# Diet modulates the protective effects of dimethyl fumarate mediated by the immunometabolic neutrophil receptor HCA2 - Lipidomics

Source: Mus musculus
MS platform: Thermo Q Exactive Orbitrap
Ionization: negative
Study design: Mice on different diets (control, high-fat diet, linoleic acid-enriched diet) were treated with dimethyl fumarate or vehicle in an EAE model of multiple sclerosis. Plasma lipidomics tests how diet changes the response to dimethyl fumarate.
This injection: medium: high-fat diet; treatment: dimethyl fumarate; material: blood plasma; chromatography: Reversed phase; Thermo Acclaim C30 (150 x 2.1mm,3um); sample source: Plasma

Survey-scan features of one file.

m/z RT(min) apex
1604.144 9.10 4.8e5
438.098 9.10 4.2e5
884.565 9.10 3.3e5
819.548 9.14 7.6e5
859.534 9.14 7.4e5
949.495 9.14 6.1e5
794.532 9.14 5.2e5
279.233 9.14 5.0e5
561.489 9.14 4.9e5
1551.102 9.14 4.2e5
689.561 9.14 4.1e5
2333.690 9.14 3.9e5
260.415 9.14 2.1e5
559.473 9.21 5.8e5
343.995 9.21 4.2e5
293.176 9.21 4.2e5
1696.094 9.21 3.8e5
1600.149 9.21 3.1e5
1498.076 9.27 4.4e5
818.546 9.27 3.9e5
845.566 9.27 2.8e5
974.508 9.34 7.5e5
2437.687 9.34 7.3e5
554.515 9.34 5.7e5
2463.707 9.34 5.0e5
600.521 9.34 4.1e5
1733.070 9.34 4.0e5
2465.709 9.34 3.8e5
2307.654 9.34 2.7e5
2479.665 9.34 2.0e5
1722.113 9.40 7.3e5
1748.125 9.40 6.1e5
361.163 9.40 4.4e5
904.609 9.40 3.5e5
939.539 9.40 3.3e5
2461.691 9.40 2.1e5
1624.153 9.45 6.1e5
1623.149 9.45 3.7e5
1476.859 9.45 2.5e5
841.631 9.51 6.0e5
988.553 9.51 5.6e5
1648.153 9.51 5.2e5
933.580 9.51 4.6e5
1572.098 9.51 3.5e5
1598.136 9.51 2.4e5
1574.119 9.51 2.3e5
2421.723 9.56 7.0e5
2469.717 9.56 6.3e5
2391.755 9.56 5.8e5
2388.744 9.56 4.2e5
2418.702 9.56 3.7e5
2471.735 9.56 2.6e5
1000.516 9.56 2.0e5
1012.526 9.56 1.8e5
2434.722 9.56 1.4e5
2524.701 9.62 6.1e5
2601.655 9.62 5.9e5
2569.679 9.62 5.1e5
998.506 9.62 5.0e5
842.548 9.62 4.7e5
2450.704 9.62 4.5e5
2547.676 9.62 4.5e5
2571.694 9.62 3.7e5
2505.710 9.62 3.7e5
967.553 9.62 3.7e5
730.541 9.62 3.4e5
2443.712 9.62 3.4e5
2489.703 9.62 3.0e5
2512.699 9.62 2.9e5
2540.692 9.62 2.5e5
2474.707 9.62 1.8e5
2520.688 9.62 1.4e5
1652.116 9.69 6.7e5
1737.112 9.69 6.2e5
1704.140 9.69 4.4e5
1631.197 9.69 4.3e5
2530.686 9.69 3.2e5
2578.653 9.69 2.9e5
2671.638 9.69 2.6e5
1667.114 9.69 2.6e5
1829.101 9.69 2.5e5
2544.676 9.69 2.5e5
2596.688 9.69 2.2e5
2460.694 9.69 2.0e5
2562.672 9.69 1.9e5
1021.524 9.76 6.9e5
1787.132 9.76 5.8e5
892.611 9.76 4.0e5
808.512 9.76 2.8e5
2628.668 9.76 2.8e5
1053.463 9.76 2.6e5
1755.160 9.76 2.5e5
1864.073 9.76 2.1e5
1862.069 9.76 2.1e5
922.621 9.76 2.1e5
2614.670 9.76 1.8e5
1799.144 9.76 1.1e5
1749.113 9.82 4.5e5
1625.154 9.82 4.1e5
1683.135 9.82 4.0e5
